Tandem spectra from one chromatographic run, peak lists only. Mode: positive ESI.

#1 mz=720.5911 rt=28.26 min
482.1877;100.0% | 478.3241;24.9% | 536.9598;15.1% | 578.2769;12.5% | 464.2137;10.5% | 537.4809;6.5% | 479.0137;3.2% | 492.3386;2.5% | 578.8693;2.2%

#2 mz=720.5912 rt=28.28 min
482.2741;100.0% | 464.2106;29.9% | 537.0412;28.3% | 478.2159;17.0% | 578.3950;9.4% | 481.4223;6.2% | 577.6760;4.7% | 702.3467;4.0% | 510.3573;3.4% | 537.6157;3.0%

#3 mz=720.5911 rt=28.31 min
482.1769;100.0% | 464.3394;19.1% | 537.4016;14.7% | 478.3003;6.9% | 579.3174;5.2% | 481.4745;2.2%

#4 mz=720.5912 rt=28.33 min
482.2052;100.0% | 478.1158;39.4% | 537.1824;37.9% | 578.1815;18.6% | 464.0845;13.3% | 579.3121;9.7% | 563.2817;2.7% | 703.5385;2.5% | 280.7766;2.1%

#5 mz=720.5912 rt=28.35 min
482.1763;100.0% | 537.1303;26.1% | 478.3342;24.6% | 464.2049;13.9% | 579.3607;8.6% | 480.1256;6.4% | 578.4432;6.1% | 419.1070;5.5% | 690.5375;5.0% | 683.5501;5.0% | 477.7228;4.2% | 452.0653;3.1%

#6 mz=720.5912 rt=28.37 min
482.1630;100.0% | 478.0351;30.8% | 537.2239;15.4% | 579.4304;12.8% | 578.1880;11.5% | 464.4307;7.7% | 601.6235;3.4% | 480.1898;3.4% | 510.1201;2.8%

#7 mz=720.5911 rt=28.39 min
482.1642;100.0% | 537.1164;33.9% | 464.3468;25.2% | 478.0762;18.9% | 579.5245;8.1% | 611.3824;4.4% | 702.4294;4.2% | 478.9202;3.9% | 477.2782;2.3% | 577.8359;2.2%

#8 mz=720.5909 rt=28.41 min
482.2983;100.0% | 478.1676;56.9% | 537.0793;27.9% | 481.7562;22.0% | 464.1103;18.7% | 578.3555;7.8% | 579.4736;3.9% | 479.2986;3.6% | 602.4402;2.8% | 402.8878;2.4%

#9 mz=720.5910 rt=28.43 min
482.1645;100.0% | 478.1688;13.4% | 578.2151;12.3% | 464.3438;10.0% | 537.1065;7.4% | 579.1778;4.8% | 590.1250;2.8% | 352.1126;2.7%

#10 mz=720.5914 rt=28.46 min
482.3013;100.0% | 537.2738;31.4% | 478.2782;25.3% | 464.4225;18.5% | 579.3362;11.6% | 477.7482;8.3% | 578.2673;4.8% | 597.2435;4.2% | 689.2299;2.3%

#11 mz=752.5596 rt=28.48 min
392.1315;100.0% | 361.0922;15.2% | 294.1962;11.1% | 734.2304;7.6%

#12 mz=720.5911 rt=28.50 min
482.1764;100.0% | 478.2383;20.7% | 464.4196;10.0% | 537.2470;8.7% | 463.8662;8.2% | 579.3874;6.5% | 578.5959;4.6% | 701.7046;2.9% | 370.7043;2.8% | 675.1440;2.7% | 510.4299;2.6% | 479.4271;2.5% | 563.7797;2.3% | 450.4103;2.2%

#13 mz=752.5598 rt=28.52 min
392.1339;100.0% | 361.0897;15.3% | 294.2116;11.4% | 734.2379;7.5%

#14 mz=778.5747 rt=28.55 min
392.1197;100.0% | 387.1204;29.9% | 294.2102;13.8% | 760.2264;9.0% | 364.1014;2.9% | 637.1436;2.6%

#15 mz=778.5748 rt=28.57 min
392.1018;100.0% | 387.1306;28.5% | 294.2088;14.4% | 760.2153;8.3% | 637.1092;2.8%

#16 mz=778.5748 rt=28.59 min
392.1195;100.0% | 387.1298;28.9% | 294.2036;14.3% | 760.2106;9.2% | 637.1212;2.8%

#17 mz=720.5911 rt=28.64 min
482.1748;100.0% | 579.2340;42.2% | 578.4557;33.8% | 478.3796;33.7% | 537.4128;19.8% | 464.3317;17.3% | 536.8240;6.9% | 701.4606;5.7% | 702.4980;4.9% | 397.3516;4.7% | 321.0287;4.2% | 600.4590;3.1% | 669.2020;2.7% | 605.1146;2.6% | 683.5291;2.2% | 224.9509;2.1% | 608.5345;2.0% | 574.4621;2.0%

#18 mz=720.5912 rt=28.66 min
482.3141;100.0% | 579.0395;52.0% | 578.2057;50.7% | 537.2244;40.2% | 478.1707;20.2% | 464.3745;12.5% | 479.1736;12.5% | 701.3158;6.4% | 608.2061;5.4% | 702.2429;5.0% | 344.9969;4.4% | 483.1508;4.3% | 394.4037;3.8% | 351.1296;2.7% | 419.3892;2.5% | 620.4468;2.4% | 510.4719;2.4% | 239.1964;2.3%

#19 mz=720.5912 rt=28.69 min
482.1492;100.0% | 579.3015;60.7% | 578.2601;49.4% | 537.2956;26.4% | 675.3599;11.8% | 478.0408;11.7% | 478.9183;11.7% | 685.2054;10.2% | 701.8922;10.0% | 537.7985;8.3% | 464.2769;7.5% | 391.8687;5.9% | 577.2615;5.6% | 567.3870;4.1% | 405.2009;3.9% | 683.5374;3.8% | 564.4486;3.6% | 601.7441;3.3%

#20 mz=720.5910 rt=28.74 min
482.2682;100.0% | 578.3358;67.3% | 579.2805;49.6% | 537.2517;30.1% | 464.2428;17.2% | 478.2888;14.1% | 701.3960;8.7% | 577.3275;7.9% | 594.7076;5.8% | 563.0400;5.2% | 499.1391;4.9% | 480.9641;3.9% | 423.3333;2.7% | 614.5000;2.3% | 358.1667;2.1%

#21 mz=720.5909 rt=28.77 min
482.1700;100.0% | 578.1464;44.2% | 478.2102;16.6% | 579.2448;15.0% | 537.2322;8.9% | 564.2742;8.5% | 702.7428;5.6% | 419.2339;4.6% | 701.3303;4.4% | 592.4142;4.2% | 684.4868;3.8% | 464.1321;3.6% | 507.0728;3.6% | 342.2109;3.3% | 565.4617;2.9% | 395.1160;2.7% | 649.2931;2.7% | 479.1288;2.2%

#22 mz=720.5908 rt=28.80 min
482.1636;100.0% | 578.4155;70.6% | 579.4508;58.7% | 537.1266;17.0% | 702.3236;13.5% | 287.1221;11.8% | 656.5381;10.6% | 701.6166;9.6% | 479.1787;9.3% | 464.1703;9.1% | 632.2117;8.6% | 478.0429;8.6% | 703.1943;7.4% | 338.9690;7.0% | 480.4544;7.0% | 545.9457;6.4% | 397.2982;6.3% | 381.1986;5.8%

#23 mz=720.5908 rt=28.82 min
482.2381;100.0% | 579.2020;97.6% | 578.2436;48.3% | 577.5286;24.5% | 537.3852;18.2% | 478.1060;15.3% | 674.9474;7.1% | 548.3789;6.0% | 711.4705;5.6% | 674.3759;4.2% | 647.1363;4.0% | 429.2072;3.9% | 607.7880;3.8% | 478.9511;3.6% | 564.0516;3.5% | 379.2039;3.4% | 341.1182;3.3% | 449.8685;3.1%

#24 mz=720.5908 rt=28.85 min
482.2141;100.0% | 579.2529;86.5% | 578.3831;51.9% | 478.1907;32.1% | 564.1128;21.6% | 701.6553;10.9% | 533.1048;10.5% | 537.2814;9.9% | 464.0622;9.0% | 603.0327;8.9% | 545.2968;7.1% | 324.3840;6.8% | 225.0465;6.4% | 588.3645;6.2% | 363.2824;5.8% | 395.1994;5.5% | 269.7954;5.4% | 564.6221;5.3%

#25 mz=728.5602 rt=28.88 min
390.0984;100.0% | 364.0946;65.2% | 392.0962;40.0% | 339.0876;16.1% | 365.1741;15.6% | 710.2585;14.8% | 266.1657;7.7% | 292.1867;6.8% | 337.1096;6.0% | 294.1796;3.7% | 416.0793;3.7%

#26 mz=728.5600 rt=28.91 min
390.0902;100.0% | 364.1010;64.8% | 392.1227;43.8% | 365.1438;17.0% | 710.2518;17.0% | 339.0944;16.8% | 266.1374;8.3% | 337.1028;6.8% | 292.2608;6.2% | 294.1817;4.5% | 416.0871;4.0%

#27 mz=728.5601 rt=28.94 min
390.1024;100.0% | 364.1071;66.4% | 392.1062;51.1% | 365.1466;18.1% | 710.2725;16.4% | 339.0982;16.2% | 266.1745;10.3% | 337.1230;8.1% | 292.1643;6.7% | 294.1829;6.1% | 416.1179;3.9%

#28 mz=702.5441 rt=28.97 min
364.0854;100.0% | 392.1217;48.0% | 390.0868;38.5% | 339.1186;20.5% | 684.2892;13.9% | 266.1376;11.6% | 311.0875;5.6% | 313.1133;4.8% | 294.1820;4.1%

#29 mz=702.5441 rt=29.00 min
364.0821;100.0% | 392.1229;52.1% | 390.0891;37.9% | 339.0936;20.3% | 684.2264;13.2% | 266.1636;11.8% | 311.0670;6.6% | 313.0966;5.5% | 294.1454;4.1% | 292.2515;2.5%

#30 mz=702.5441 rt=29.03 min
364.0889;100.0% | 392.1265;57.2% | 390.0933;39.7% | 339.1141;23.5% | 684.2603;15.0% | 266.1676;10.8% | 311.0956;7.0% | 313.1112;5.5% | 294.1684;3.9% | 292.1897;2.0%

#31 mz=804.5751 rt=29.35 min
619.2288;100.0% | 392.1651;18.9% | 389.9436;17.5% | 418.1819;10.5% | 619.8446;7.5% | 754.5208;6.1% | 415.1520;5.6% | 413.1647;5.2% | 446.2272;4.3% | 444.2070;3.8% | 294.2182;3.4% | 761.0207;2.8% | 786.5359;2.4%

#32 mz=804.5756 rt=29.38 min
619.2514;100.0% | 392.1679;23.3% | 390.1547;12.8% | 418.1317;9.2% | 413.0524;8.6% | 619.7913;6.0% | 761.1038;5.4% | 786.5616;4.4% | 414.8064;4.0% | 294.1664;3.6% | 446.1048;3.4% | 754.5980;3.1% | 415.3650;2.6% | 615.3291;2.1%

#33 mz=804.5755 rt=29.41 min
619.2518;100.0% | 392.1213;41.5% | 413.0515;14.2% | 390.1978;10.5% | 786.2011;8.5% | 294.3338;7.7% | 418.1262;7.2% | 618.5873;6.7% | 761.1140;4.6% | 364.1664;2.6% | 415.0893;2.4% | 446.2960;2.1%

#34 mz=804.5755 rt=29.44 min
619.2416;100.0% | 392.2421;84.6% | 390.3317;17.8% | 294.2555;15.5% | 413.4119;9.0% | 412.8055;8.4% | 786.0474;7.1% | 418.0369;6.4% | 786.6320;6.0% | 446.1234;4.1% | 769.9567;3.4% | 322.3672;2.9% | 663.6124;2.6% | 770.8654;2.4%

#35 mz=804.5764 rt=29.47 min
619.2694;100.0% | 392.0688;90.9% | 413.1002;26.4% | 786.2670;18.9% | 294.2477;16.7% | 390.3187;13.1% | 446.1936;7.4% | 371.1077;5.4% | 619.8516;4.2% | 418.2705;4.2% | 292.2522;3.2% | 444.3568;2.6% | 321.0178;2.1% | 415.1969;2.0%

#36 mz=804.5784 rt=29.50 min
392.1307;100.0% | 619.2498;92.5% | 413.1494;26.7% | 786.2985;17.1% | 294.1732;14.5% | 390.1837;7.6% | 418.2026;6.7% | 446.2087;4.9% | 619.8663;2.5%

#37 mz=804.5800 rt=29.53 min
392.1160;100.0% | 619.2292;62.5% | 413.0951;24.4% | 294.1772;16.8% | 786.3901;9.3% | 418.0666;3.9% | 390.0790;3.1% | 785.8623;2.6%

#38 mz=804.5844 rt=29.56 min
392.1499;100.0% | 619.2847;47.9% | 413.1039;26.2% | 294.2203;19.2% | 786.2538;14.1%

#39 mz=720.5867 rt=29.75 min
579.2194;100.0% | 702.2126;15.0% | 591.3723;10.7% | 688.4167;6.2% | 586.4167;5.7% | 268.3333;5.2%

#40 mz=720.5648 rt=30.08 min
579.4324;100.0% | 656.3195;16.8% | 674.8657;8.1% | 605.2053;7.1% | 637.7054;5.9% | 482.1667;5.0%

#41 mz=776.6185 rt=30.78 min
591.1587;100.0% | 392.1139;42.7% | 733.0247;27.4% | 662.7095;16.8% | 333.7969;16.3% | 634.8729;11.9% | 635.4638;10.7% | 478.1150;10.0% | 502.3754;8.7% | 538.0365;8.5% | 496.4558;8.2% | 457.1198;8.2% | 758.2888;8.1% | 385.1667;5.6% | 605.9167;4.3% | 509.7500;3.8% | 337.2500;3.6% | 647.6667;3.6%

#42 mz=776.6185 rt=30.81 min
591.2609;100.0% | 607.3781;33.4% | 642.7453;24.2% | 635.2037;17.9% | 392.1817;16.4% | 478.3576;15.5% | 733.3828;14.2% | 342.7750;11.7% | 530.1302;11.6% | 507.4654;11.1% | 385.4614;8.3% | 634.2500;7.4% | 687.5834;4.4% | 538.5833;4.3% | 587.5834;3.8% | 364.1667;3.4%

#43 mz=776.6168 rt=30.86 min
591.4340;100.0% | 733.1899;24.6% | 635.2385;22.9% | 733.7408;22.8% | 392.1884;20.6% | 234.0122;19.8% | 633.5654;12.1% | 607.4587;11.2% | 632.1290;10.9% | 373.0341;8.1% | 606.1990;7.2% | 686.7500;3.7% | 506.0833;3.0% | 492.0000;3.0% | 492.5000;2.8%

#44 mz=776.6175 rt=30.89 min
591.4141;100.0% | 392.2293;33.9% | 633.0906;24.8% | 663.0338;20.3% | 590.6960;18.9% | 634.7842;18.8% | 740.6872;13.4% | 607.4653;10.3% | 716.1223;10.0% | 562.2036;9.4% | 417.3649;9.1% | 733.4167;6.7% | 371.7500;6.0% | 550.2500;5.6% | 674.3334;5.5% | 757.7500;4.9% | 324.1667;4.5% | 492.0833;4.4%

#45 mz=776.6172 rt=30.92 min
607.4296;100.0% | 591.5446;74.9% | 590.9843;66.5% | 392.1975;60.4% | 478.1974;12.0% | 524.3715;11.5% | 635.3802;10.0% | 733.4167;7.0% | 663.2500;5.8% | 605.3334;4.8% | 492.4167;4.7%

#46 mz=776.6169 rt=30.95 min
591.3825;100.0% | 607.6404;44.4% | 635.2943;44.4% | 478.2489;40.6% | 450.1903;32.7% | 392.1348;30.1% | 607.1034;28.9% | 524.2190;26.0% | 510.0013;16.7% | 766.8820;11.6% | 385.1131;10.0% | 519.1275;9.1% | 523.5444;8.8% | 633.4868;8.8% | 324.0833;6.1% | 747.0000;5.7% | 733.3334;5.4% | 606.4167;5.4%

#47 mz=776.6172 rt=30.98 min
591.1453;100.0% | 392.2879;33.2% | 605.6271;21.9% | 715.6926;15.6% | 759.6349;15.3% | 478.2534;10.0% | 352.3333;6.6% | 591.8334;6.4% | 294.2500;5.3% | 733.3334;4.9%

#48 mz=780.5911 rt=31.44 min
392.1370;100.0% | 389.1503;30.2% | 294.1801;15.4% | 762.2391;9.7% | 390.1196;6.3% | 391.4538;5.7% | 639.1623;4.7%

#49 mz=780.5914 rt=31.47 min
392.1405;100.0% | 389.1297;29.3% | 294.2024;15.2% | 762.2419;9.4% | 390.0634;4.9% | 639.1812;3.4%

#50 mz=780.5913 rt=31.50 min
392.0981;100.0% | 389.1518;28.9% | 294.2012;14.2% | 762.2403;9.1% | 390.1127;3.3% | 639.1379;3.0%

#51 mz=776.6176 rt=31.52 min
591.2222;100.0% | 634.3875;94.8% | 392.2573;87.9% | 635.2859;39.2% | 524.1520;35.1% | 492.1451;34.8% | 633.4893;34.7% | 632.3668;33.9% | 385.0533;27.6% | 733.2708;24.2% | 551.2202;17.4% | 478.1593;16.2% | 740.1564;12.4% | 758.5953;11.8% | 520.0918;11.2% | 506.4556;10.6% | 537.9968;9.6% | 390.1823;9.6%

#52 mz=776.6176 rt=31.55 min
634.4102;100.0% | 392.1488;90.5% | 591.1196;79.3% | 524.2187;37.3% | 733.2731;35.2% | 633.3557;32.5% | 635.4017;23.9% | 632.2746;23.5% | 492.3602;20.9% | 506.2458;19.4% | 478.0956;19.3% | 758.3234;16.9% | 606.3940;15.5% | 520.3627;12.0% | 538.2766;10.2% | 491.8300;9.6% | 281.1004;9.0% | 294.2230;8.5%

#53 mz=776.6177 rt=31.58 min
392.2198;100.0% | 634.3362;49.1% | 591.3960;47.2% | 733.2826;41.0% | 385.2085;30.9% | 524.1605;24.9% | 492.1960;22.7% | 633.3386;19.2% | 635.2370;18.5% | 506.2738;16.1% | 294.2260;13.4% | 590.8733;11.6% | 390.1641;10.7% | 632.5574;9.0% | 593.2466;8.9% | 387.1829;8.5% | 370.9544;6.4% | 551.2039;5.2%

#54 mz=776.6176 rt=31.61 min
392.1674;100.0% | 591.3444;84.4% | 634.3633;76.6% | 733.2668;63.3% | 635.3507;54.0% | 524.3168;45.8% | 492.2565;27.8% | 385.0938;24.0% | 478.3694;21.2% | 633.4580;20.7% | 390.2357;16.3% | 632.0383;13.2% | 590.7515;12.4% | 370.7631;11.0% | 757.7272;8.6% | 464.8364;7.8% | 483.0814;7.6% | 758.4207;7.6%

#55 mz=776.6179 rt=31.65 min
591.2370;100.0% | 634.2845;85.4% | 392.1043;83.7% | 635.2657;65.6% | 733.2703;61.8% | 524.2859;42.9% | 492.0075;35.0% | 478.2294;18.8% | 294.1224;17.3% | 538.2867;17.1% | 385.2471;16.2% | 633.4532;13.7% | 506.2992;12.8% | 551.4109;12.4% | 632.4422;11.2% | 758.2484;8.4% | 740.1462;7.6% | 593.5033;7.5%

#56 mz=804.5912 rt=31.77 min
420.1334;100.0% | 385.1078;16.9% | 322.2085;15.3% | 786.1973;8.9%

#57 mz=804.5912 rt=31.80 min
420.1135;100.0% | 385.0970;20.3% | 322.2120;15.2% | 786.2560;9.7%

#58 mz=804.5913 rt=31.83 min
420.1364;100.0% | 385.1136;16.5% | 322.1902;14.5% | 786.2305;8.9%

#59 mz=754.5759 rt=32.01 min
392.1085;100.0% | 363.0731;17.1% | 294.1915;10.8% | 736.2408;8.7% | 364.1823;2.1%

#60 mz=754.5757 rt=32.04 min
392.1028;100.0% | 363.0499;14.8% | 294.1832;11.1% | 736.3303;8.7%

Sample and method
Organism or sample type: Homo sapiens
Preparation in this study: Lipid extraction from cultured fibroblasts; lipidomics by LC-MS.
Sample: treatment: mock infection; material: fibroblast cells
Study: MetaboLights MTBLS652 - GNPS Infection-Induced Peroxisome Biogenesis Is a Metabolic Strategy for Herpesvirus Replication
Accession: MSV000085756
